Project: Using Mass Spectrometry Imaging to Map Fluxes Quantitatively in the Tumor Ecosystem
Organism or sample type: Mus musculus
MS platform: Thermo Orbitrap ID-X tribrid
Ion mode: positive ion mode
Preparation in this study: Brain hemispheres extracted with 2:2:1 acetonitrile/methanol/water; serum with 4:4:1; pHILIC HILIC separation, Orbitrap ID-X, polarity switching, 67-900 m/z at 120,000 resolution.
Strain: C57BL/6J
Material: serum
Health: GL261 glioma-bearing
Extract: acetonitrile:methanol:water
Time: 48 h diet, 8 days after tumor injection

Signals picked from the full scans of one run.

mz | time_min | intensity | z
121.966 | 0.59 | 1.8e6 | -
233.915 | 0.59 | 9.5e5 | -
123.964 | 0.59 | 8.6e5 | -
235.913 | 0.59 | 8.3e5 | -
74.096 | 0.59 | 7.0e5 | -
168.069 | 0.59 | 4.3e5 | -
332.331 | 0.59 | 3.5e5 | 1
103.956 | 0.59 | 3.3e5 | -
304.300 | 0.59 | 2.3e5 | -
122.096 | 0.62 | 1.1e7 | 1
144.982 | 0.62 | 5.2e6 | 1
92.037 | 0.62 | 1.2e6 | 1
138.091 | 0.62 | 9.3e5 | 1
123.080 | 0.62 | 4.1e5 | -
130.159 | 0.62 | 4.1e5 | -
100.076 | 0.62 | 3.9e5 | -
91.029 | 0.62 | 2.9e5 | -
102.128 | 0.62 | 2.4e5 | -
150.091 | 0.62 | 2.2e5 | -
124.087 | 0.62 | 1.9e5 | -
114.091 | 0.62 | 1.8e5 | -
371.316 | 0.62 | 1.8e5 | 1
152.071 | 0.62 | 1.7e5 | -
171.113 | 0.65 | 2.6e5 | -
303.232 | 0.69 | 5.0e6 | 1
585.271 | 0.69 | 1.9e6 | 1
301.216 | 0.69 | 7.4e5 | -
492.324 | 0.69 | 3.1e5 | -
328.235 | 0.69 | 3.1e5 | -
279.232 | 0.69 | 2.4e5 | -
319.227 | 0.72 | 2.2e5 | -
680.480 | 0.75 | 1.6e6 | 1
502.316 | 0.75 | 1.2e6 | 1
485.290 | 0.75 | 7.7e5 | 1
663.454 | 0.75 | 7.5e5 | 1
531.408 | 0.75 | 2.2e5 | -
758.569 | 0.78 | 1.3e7 | 1
761.580 | 0.78 | 9.4e6 | 1
786.600 | 0.78 | 7.2e6 | 1
789.611 | 0.78 | 6.5e6 | 1
806.569 | 0.78 | 4.6e6 | -
807.573 | 0.78 | 4.5e6 | 1
782.569 | 0.78 | 4.1e6 | 1
785.582 | 0.78 | 3.5e6 | -
813.611 | 0.78 | 2.8e6 | 1
810.600 | 0.78 | 2.5e6 | 1
770.610 | 0.78 | 2.1e6 | -
772.617 | 0.78 | 1.9e6 | 1
837.610 | 0.78 | 1.9e6 | 1
765.594 | 0.78 | 1.7e6 | -
771.614 | 0.78 | 1.7e6 | -
769.607 | 0.78 | 1.6e6 | -
834.600 | 0.78 | 1.6e6 | 1
767.600 | 0.78 | 1.6e6 | -
135.080 | 0.78 | 1.5e6 | 1
768.604 | 0.78 | 1.5e6 | -
766.597 | 0.78 | 1.5e6 | -
793.624 | 0.78 | 1.3e6 | 1
800.648 | 0.78 | 1.1e6 | -
801.651 | 0.78 | 1.1e6 | -
802.654 | 0.78 | 1.1e6 | 1
798.641 | 0.78 | 1.0e6 | -
820.616 | 0.78 | 9.3e5 | -
819.612 | 0.78 | 9.2e5 | -
799.644 | 0.78 | 8.9e5 | -
797.637 | 0.78 | 8.8e5 | -
821.620 | 0.78 | 8.5e5 | 1
818.609 | 0.78 | 8.2e5 | -
796.634 | 0.78 | 7.8e5 | -
756.554 | 0.78 | 7.6e5 | -
757.557 | 0.78 | 6.7e5 | -
817.606 | 0.78 | 6.4e5 | -
824.648 | 0.78 | 6.0e5 | 1
794.608 | 0.78 | 6.0e5 | 1
814.596 | 0.78 | 6.0e5 | -
818.629 | 0.78 | 6.0e5 | 1
816.603 | 0.78 | 5.8e5 | -
832.584 | 0.78 | 5.6e5 | -
833.587 | 0.78 | 5.2e5 | -
797.620 | 0.78 | 4.7e5 | 1
796.617 | 0.78 | 4.7e5 | -
562.319 | 0.78 | 4.1e5 | 1
849.651 | 0.78 | 4.0e5 | 1
847.644 | 0.78 | 4.0e5 | -
415.231 | 0.78 | 3.9e5 | 1
821.638 | 0.78 | 3.9e5 | -
843.631 | 0.78 | 3.9e5 | 1
458.235 | 0.78 | 3.8e5 | 1
823.645 | 0.78 | 3.8e5 | -
822.641 | 0.78 | 3.8e5 | -
846.640 | 0.78 | 3.8e5 | -
441.208 | 0.78 | 3.8e5 | -
848.648 | 0.78 | 3.6e5 | -
780.554 | 0.78 | 3.6e5 | -
734.569 | 0.78 | 3.4e5 | 1
84.285 | 0.78 | 3.1e5 | -
781.557 | 0.78 | 3.1e5 | -
793.606 | 0.78 | 2.9e5 | -
84.286 | 0.78 | 2.5e5 | -
831.572 | 0.78 | 2.3e5 | -
84.397 | 0.78 | 2.2e5 | -
84.620 | 0.78 | 2.2e5 | -
84.621 | 0.78 | 2.1e5 | -
746.606 | 0.78 | 2.1e5 | -
804.554 | 0.78 | 2.1e5 | 1
830.569 | 0.78 | 2.0e5 | -
744.591 | 0.78 | 2.0e5 | 1
775.595 | 0.78 | 1.9e5 | 1
84.398 | 0.78 | 1.8e5 | -
437.193 | 0.82 | 6.7e5 | 1
107.085 | 0.82 | 3.7e5 | -
118.065 | 0.82 | 3.6e5 | -
792.603 | 0.82 | 2.6e5 | -
432.255 | 0.82 | 2.6e5 | -
393.286 | 0.82 | 2.5e5 | -
415.211 | 0.85 | 8.6e7 | 1
432.238 | 0.85 | 5.1e7 | 1
119.086 | 0.85 | 7.6e6 | 1
846.442 | 0.85 | 6.0e6 | 1
460.269 | 0.85 | 6.0e6 | 1
473.265 | 0.85 | 5.6e6 | 1
281.138 | 0.85 | 3.7e6 | 1
135.080 | 0.85 | 1.8e6 | 1
91.054 | 0.85 | 1.3e6 | 1
295.118 | 0.85 | 1.2e6 | 1
397.201 | 0.85 | 1.0e6 | 1
703.575 | 0.85 | 8.9e5 | 1
854.429 | 0.85 | 3.5e5 | 1
813.684 | 0.85 | 3.1e5 | 1
105.070 | 0.85 | 3.0e5 | -
103.802 | 0.85 | 1.7e5 | -
518.275 | 0.85 | 1.7e5 | -
132.081 | 0.85 | 1.7e5 | -
119.083 | 0.88 | 3.1e5 | -
415.190 | 0.88 | 2.9e5 | -
249.206 | 0.88 | 2.2e5 | -
251.185 | 0.91 | 2.6e5 | -
701.559 | 0.91 | 2.2e5 | 1
244.227 | 0.91 | 1.9e5 | -
524.371 | 0.95 | 1.5e7 | 1
527.381 | 0.95 | 1.1e7 | 1
526.378 | 0.95 | 7.4e6 | -
426.358 | 0.95 | 4.9e6 | 1
529.388 | 0.95 | 3.6e6 | -
547.350 | 0.95 | 3.4e6 | 1
568.340 | 0.95 | 2.9e6 | -
530.391 | 0.95 | 2.7e6 | -
424.342 | 0.95 | 2.6e6 | 1
571.350 | 0.95 | 2.4e6 | 1
546.346 | 0.95 | 2.3e6 | -
569.343 | 0.95 | 2.0e6 | -
536.411 | 0.95 | 1.9e6 | -
533.401 | 0.95 | 1.9e6 | -
539.421 | 0.95 | 1.8e6 | -
540.425 | 0.95 | 1.8e6 | -
537.415 | 0.95 | 1.7e6 | -
570.346 | 0.95 | 1.6e6 | -
535.408 | 0.95 | 1.6e6 | -
216.196 | 0.95 | 1.2e6 | 1
542.431 | 0.95 | 9.6e5 | -
198.185 | 0.95 | 6.8e5 | 1
543.435 | 0.95 | 5.6e5 | 1
448.342 | 0.95 | 3.8e5 | 1
478.293 | 0.95 | 3.7e5 | 1
428.373 | 0.95 | 3.7e5 | 1
549.365 | 0.95 | 3.3e5 | 1
502.293 | 0.95 | 3.2e5 | 1
410.376 | 0.95 | 2.5e5 | -
543.327 | 0.95 | 2.5e5 | -
520.340 | 0.98 | 2.0e7 | 1
523.350 | 0.98 | 1.1e7 | 1
544.340 | 0.98 | 5.2e6 | -
522.355 | 0.98 | 4.9e6 | 1
400.342 | 0.98 | 4.3e6 | 1
545.343 | 0.98 | 3.1e6 | -
525.365 | 0.98 | 2.5e6 | -
398.327 | 0.98 | 2.3e6 | 1
531.394 | 0.98 | 2.1e6 | -
532.398 | 0.98 | 2.1e6 | -
538.418 | 0.98 | 2.1e6 | -
534.404 | 0.98 | 1.6e6 | -
541.428 | 0.98 | 1.3e6 | -
422.327 | 0.98 | 4.5e5 | 1
542.323 | 0.98 | 3.7e5 | -
412.383 | 0.98 | 3.2e5 | -
184.073 | 0.98 | 2.9e5 | -
193.143 | 0.98 | 2.5e5 | -
413.386 | 0.98 | 2.4e5 | -
411.379 | 0.98 | 2.2e5 | -
414.389 | 0.98 | 2.2e5 | -
304.285 | 0.98 | 1.9e5 | -
483.328 | 0.98 | 1.8e5 | -
173.410 | 0.98 | 1.7e5 | -
496.340 | 1.01 | 3.5e7 | -
499.350 | 1.01 | 2.4e7 | 1
497.343 | 1.01 | 1.9e7 | -
498.346 | 1.01 | 1.5e7 | -
122.096 | 1.01 | 6.8e6 | -
502.360 | 1.01 | 5.2e6 | -
503.363 | 1.01 | 4.8e6 | -
508.380 | 1.01 | 4.6e6 | -
510.387 | 1.01 | 4.5e6 | -
509.383 | 1.01 | 4.3e6 | -
505.370 | 1.01 | 4.3e6 | -
506.373 | 1.01 | 4.1e6 | -
504.367 | 1.01 | 4.1e6 | -
507.377 | 1.01 | 4.1e6 | -
511.390 | 1.01 | 3.8e6 | -
512.393 | 1.01 | 3.0e6 | -
372.311 | 1.01 | 2.2e6 | 1
513.397 | 1.01 | 2.1e6 | 1
494.324 | 1.01 | 1.7e6 | 1
396.311 | 1.01 | 8.7e5 | 1
515.403 | 1.01 | 6.8e5 | -
518.323 | 1.01 | 6.7e5 | -
482.361 | 1.01 | 4.8e5 | 1
394.295 | 1.01 | 4.7e5 | 1
519.327 | 1.01 | 4.5e5 | -
513.366 | 1.01 | 3.6e5 | 1
482.324 | 1.01 | 3.1e5 | -
485.334 | 1.01 | 2.1e5 | 1
382.345 | 1.01 | 1.7e5 | -
370.295 | 1.04 | 2.1e6 | 1
344.280 | 1.04 | 8.0e5 | -
368.280 | 1.04 | 7.7e5 | 1
442.353 | 1.04 | 6.1e5 | 1
414.321 | 1.04 | 5.8e5 | -
342.264 | 1.04 | 5.7e5 | -
416.337 | 1.04 | 4.7e5 | -
468.308 | 1.04 | 4.3e5 | 1
239.149 | 1.04 | 3.2e5 | -
440.337 | 1.04 | 3.1e5 | -
453.343 | 1.04 | 2.5e5 | -
471.319 | 1.04 | 2.3e5 | -
162.058 | 1.04 | 2.0e5 | -
195.123 | 1.08 | 5.0e6 | -
114.091 | 1.08 | 2.7e6 | -
227.175 | 1.08 | 1.6e6 | -
138.091 | 1.08 | 1.3e6 | 1
260.186 | 1.08 | 1.1e6 | -
89.060 | 1.08 | 9.5e5 | -
386.290 | 1.08 | 7.5e5 | -
127.039 | 1.08 | 5.3e5 | -
124.087 | 1.08 | 5.1e5 | -
384.274 | 1.08 | 4.3e5 | -
116.071 | 1.08 | 3.7e5 | -
388.306 | 1.08 | 3.5e5 | -
133.086 | 1.08 | 3.3e5 | -
185.128 | 1.08 | 3.2e5 | -
232.191 | 1.08 | 3.0e5 | -
152.071 | 1.08 | 2.7e5 | -
144.982 | 1.11 | 5.2e6 | 1
233.915 | 1.11 | 1.6e6 | -
235.913 | 1.11 | 1.4e6 | -
190.107 | 1.11 | 6.6e5 | -
121.966 | 1.11 | 3.0e5 | -
237.911 | 1.11 | 2.8e5 | -
518.275 | 1.11 | 1.9e5 | -
212.095 | 1.14 | 1.9e6 | 1
171.113 | 1.14 | 1.4e6 | 1
128.071 | 1.14 | 3.9e5 | -
104.071 | 1.14 | 3.6e5 | -
150.112 | 1.14 | 2.4e5 | -
194.085 | 1.14 | 2.4e5 | -
146.081 | 1.32 | 3.6e5 | 1
145.134 | 1.32 | 1.7e5 | -
123.055 | 1.35 | 2.5e6 | 1
153.066 | 1.35 | 1.1e6 | 1
154.050 | 1.35 | 8.3e5 | 1
130.086 | 1.39 | 8.8e5 | -
168.069 | 1.39 | 2.1e5 | -
123.080 | 1.49 | 3.2e5 | 1
122.096 | 1.56 | 5.4e7 | 1
138.091 | 1.56 | 1.3e6 | -
122.099 | 1.59 | 6.7e5 | -
122.096 | 1.62 | 6.7e7 | 1
150.091 | 1.62 | 6.0e5 | -
162.128 | 1.62 | 1.8e5 | 1
180.138 | 1.66 | 2.5e5 | -
122.096 | 1.69 | 7.8e7 | 1
522.355 | 1.69 | 8.5e5 | 1
525.365 | 1.69 | 4.4e5 | -
546.346 | 1.69 | 2.9e5 | -
178.123 | 1.69 | 1.9e5 | 1
144.982 | 1.72 | 2.5e6 | -
138.091 | 1.72 | 1.7e6 | 1
108.081 | 1.72 | 8.2e5 | 1
136.112 | 1.72 | 4.6e5 | -
398.326 | 1.72 | 3.0e5 | 1
121.089 | 1.72 | 2.9e5 | -
152.107 | 1.72 | 1.7e5 | -
122.096 | 1.76 | 7.8e7 | 1
496.340 | 1.76 | 1.1e7 | -
499.350 | 1.76 | 7.6e6 | 1
123.100 | 1.76 | 7.1e6 | 1
497.343 | 1.76 | 5.8e6 | -
498.346 | 1.76 | 4.5e6 | -
520.340 | 1.76 | 4.4e6 | 1
523.350 | 1.76 | 2.4e6 | 1
502.360 | 1.76 | 1.6e6 | -
503.363 | 1.76 | 1.5e6 | -
510.387 | 1.76 | 1.4e6 | -
508.380 | 1.76 | 1.4e6 | -
227.175 | 1.76 | 1.4e6 | 1
509.383 | 1.76 | 1.4e6 | -
504.367 | 1.76 | 1.3e6 | -
505.370 | 1.76 | 1.2e6 | -
507.376 | 1.76 | 1.2e6 | -
506.373 | 1.76 | 1.2e6 | -
511.390 | 1.76 | 1.1e6 | -
512.393 | 1.76 | 9.6e5 | -
494.324 | 1.76 | 5.6e5 | -
513.397 | 1.76 | 5.6e5 | 1
370.295 | 1.76 | 5.6e5 | 1
372.311 | 1.76 | 5.5e5 | 1
453.344 | 1.76 | 4.1e5 | 1
495.328 | 1.76 | 3.1e5 | -
368.280 | 1.76 | 2.6e5 | -
518.323 | 1.76 | 2.6e5 | 1
442.353 | 1.76 | 2.4e5 | -
124.076 | 1.76 | 2.0e5 | -
482.361 | 1.76 | 2.0e5 | -
515.403 | 1.76 | 1.8e5 | -
478.293 | 1.76 | 1.8e5 | 1
218.211 | 1.79 | 2.2e7 | 1
300.199 | 1.79 | 1.4e6 | -
124.087 | 1.79 | 1.2e6 | -
302.215 | 1.79 | 1.2e6 | -
100.076 | 1.79 | 8.8e5 | 1
386.290 | 1.79 | 6.6e5 | -
80.049 | 1.79 | 6.4e5 | -
414.321 | 1.79 | 4.8e5 | -
314.232 | 1.79 | 4.5e5 | -
342.264 | 1.79 | 4.1e5 | -
344.279 | 1.79 | 3.9e5 | -
388.306 | 1.79 | 3.9e5 | -
152.071 | 1.79 | 3.2e5 | 1
416.337 | 1.79 | 3.1e5 | -
468.308 | 1.79 | 2.5e5 | 1
412.306 | 1.79 | 2.3e5 | -
106.065 | 1.79 | 2.0e5 | -
440.337 | 1.79 | 1.9e5 | -
232.191 | 1.79 | 1.8e5 | -
151.112 | 1.79 | 1.7e5 | -
133.096 | 1.79 | 1.7e5 | -
153.066 | 1.82 | 1.1e7 | 1
154.050 | 1.82 | 8.7e6 | -
148.097 | 1.82 | 5.2e6 | -
108.044 | 1.82 | 1.8e6 | -
177.066 | 1.82 | 1.2e6 | -
112.076 | 1.82 | 7.0e5 | -
131.090 | 1.82 | 6.2e5 | -
146.027 | 1.82 | 5.2e5 | -
86.060 | 1.82 | 4.0e5 | -
118.065 | 1.82 | 4.0e5 | 1
150.055 | 1.82 | 1.9e5 | -
332.243 | 1.82 | 1.8e5 | -
91.054 | 1.82 | 1.7e5 | -
100.022 | 1.82 | 1.7e5 | -
123.055 | 1.86 | 1.9e6 | 1
260.186 | 1.86 | 1.1e6 | 1
380.256 | 1.86 | 6.6e5 | 1
248.168 | 1.86 | 5.6e5 | -
79.042 | 1.86 | 4.0e5 | -
382.272 | 1.86 | 3.6e5 | 1
231.141 | 1.86 | 2.6e5 | 1
207.134 | 1.86 | 1.7e5 | -
220.118 | 1.96 | 6.8e5 | 1
246.170 | 2.16 | 5.5e5 | 1
171.076 | 2.16 | 3.5e5 | 1
122.096 | 2.19 | 7.0e6 | -
112.051 | 2.26 | 2.2e5 | 1
122.096 | 2.36 | 8.4e6 | -
144.982 | 2.36 | 2.1e6 | -
141.066 | 2.36 | 8.9e5 | 1
95.060 | 2.36 | 3.7e5 | 1
104.071 | 2.36 | 1.9e5 | -
122.096 | 2.54 | 8.5e6 | -
144.982 | 2.54 | 2.2e6 | -
139.050 | 2.54 | 6.4e5 | 1
232.154 | 2.57 | 1.1e6 | 1
150.112 | 2.57 | 1.8e5 | -
268.104 | 2.61 | 4.2e5 | 1
136.062 | 2.61 | 1.9e5 | 1
114.066 | 2.64 | 1.4e6 | -
122.096 | 2.68 | 8.3e6 | 1
112.051 | 2.68 | 3.0e5 | 1
168.069 | 2.71 | 1.7e5 | -
114.066 | 2.75 | 1.4e7 | -
122.096 | 2.79 | 8.2e6 | 1
114.066 | 2.86 | 1.6e7 | 1
115.069 | 2.86 | 1.1e6 | 1
206.045 | 2.96 | 4.4e5 | 1
126.066 | 2.96 | 4.3e5 | 1
166.072 | 3.03 | 5.8e5 | -
233.915 | 3.03 | 2.7e5 | 1
198.087 | 3.03 | 1.9e5 | 1
122.096 | 3.07 | 8.6e6 | 1
122.096 | 3.14 | 8.3e6 | -
113.035 | 3.21 | 1.7e5 | -
